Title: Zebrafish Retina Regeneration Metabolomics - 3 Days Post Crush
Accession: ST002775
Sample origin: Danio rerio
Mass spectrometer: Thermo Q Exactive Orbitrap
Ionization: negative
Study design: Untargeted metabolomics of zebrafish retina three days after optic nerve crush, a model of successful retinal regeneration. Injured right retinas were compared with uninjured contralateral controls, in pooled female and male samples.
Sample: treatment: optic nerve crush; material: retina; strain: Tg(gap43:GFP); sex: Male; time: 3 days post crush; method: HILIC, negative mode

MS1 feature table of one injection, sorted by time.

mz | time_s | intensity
336.879 | 454 | 1.3e5
292.915 | 454 | 1.2e5
236.893 | 454 | 1.1e5
200.945 | 454 | 9.8e4
159.965 | 454 | 8.3e4
270.926 | 455 | 5.6e5
252.915 | 455 | 5.4e5
271.926 | 455 | 7.5e4
314.871 | 455 | 6.8e4
406.067 | 456 | 7.4e5
565.049 | 456 | 5.3e5
217.083 | 456 | 5.1e5
348.904 | 456 | 2.7e5
387.001 | 456 | 2.4e5
354.839 | 456 | 2.0e5
350.893 | 456 | 1.3e5
330.893 | 456 | 9.3e4
439.078 | 456 | 7.0e4
247.094 | 457 | 1.8e5
179.884 | 457 | 9.2e4
328.951 | 457 | 7.9e4
253.087 | 457 | 6.9e4
445.054 | 458 | 7.3e5
334.881 | 458 | 2.2e5
255.913 | 458 | 1.1e5
161.913 | 458 | 1.1e5
436.926 | 458 | 1.0e5
332.892 | 458 | 1.0e5
446.978 | 458 | 8.2e4
352.891 | 458 | 7.0e4
431.037 | 458 | 6.5e4
358.949 | 459 | 1.1e6
314.881 | 459 | 6.8e5
387.011 | 459 | 4.3e5
416.967 | 459 | 3.9e5
519.053 | 459 | 2.8e5
341.026 | 459 | 2.3e5
208.962 | 459 | 1.8e5
268.930 | 459 | 1.1e5
229.083 | 459 | 9.8e4
193.035 | 459 | 9.4e4
374.848 | 459 | 9.1e4
394.847 | 459 | 6.8e4
337.001 | 460 | 7.4e5
135.029 | 460 | 6.2e5
236.903 | 460 | 3.8e5
218.852 | 460 | 2.6e5
304.068 | 460 | 2.2e5
198.983 | 460 | 2.2e5
388.959 | 460 | 2.1e5
272.925 | 460 | 1.7e5
454.977 | 460 | 1.2e5
568.130 | 460 | 1.2e5
116.982 | 460 | 1.0e5
135.018 | 460 | 9.2e4
549.064 | 460 | 9.1e4
156.936 | 460 | 7.3e4
498.941 | 460 | 7.2e4
214.859 | 461 | 4.9e5
176.943 | 461 | 4.0e5
406.077 | 461 | 3.8e5
236.024 | 461 | 3.3e5
476.959 | 461 | 1.4e5
418.040 | 461 | 1.1e5
311.886 | 461 | 1.1e5
221.030 | 461 | 8.2e4
218.858 | 461 | 8.0e4
136.107 | 462 | 9.4e5
175.946 | 462 | 6.0e5
209.030 | 462 | 5.3e5
322.045 | 462 | 3.0e5
378.982 | 462 | 2.9e5
367.011 | 462 | 1.5e5
214.906 | 462 | 8.0e4
301.034 | 462 | 7.5e4
315.880 | 462 | 7.4e4
356.954 | 462 | 6.9e4
274.105 | 463 | 2.3e5
430.828 | 463 | 9.9e4
228.945 | 463 | 8.8e4
174.950 | 463 | 6.6e4
217.854 | 464 | 1.1e6
294.832 | 464 | 4.9e5
154.974 | 464 | 4.8e5
330.903 | 464 | 4.7e5
312.892 | 464 | 4.1e5
188.962 | 464 | 3.4e5
176.951 | 464 | 1.9e5
254.921 | 464 | 1.6e5
235.914 | 464 | 1.3e5
232.940 | 464 | 1.0e5
232.953 | 464 | 9.7e4
419.989 | 464 | 8.7e4
236.911 | 464 | 7.4e4
392.859 | 464 | 6.7e4
234.914 | 465 | 1.0e6
253.924 | 465 | 2.4e5
348.913 | 465 | 2.3e5
414.978 | 465 | 1.4e5
408.880 | 465 | 8.5e4
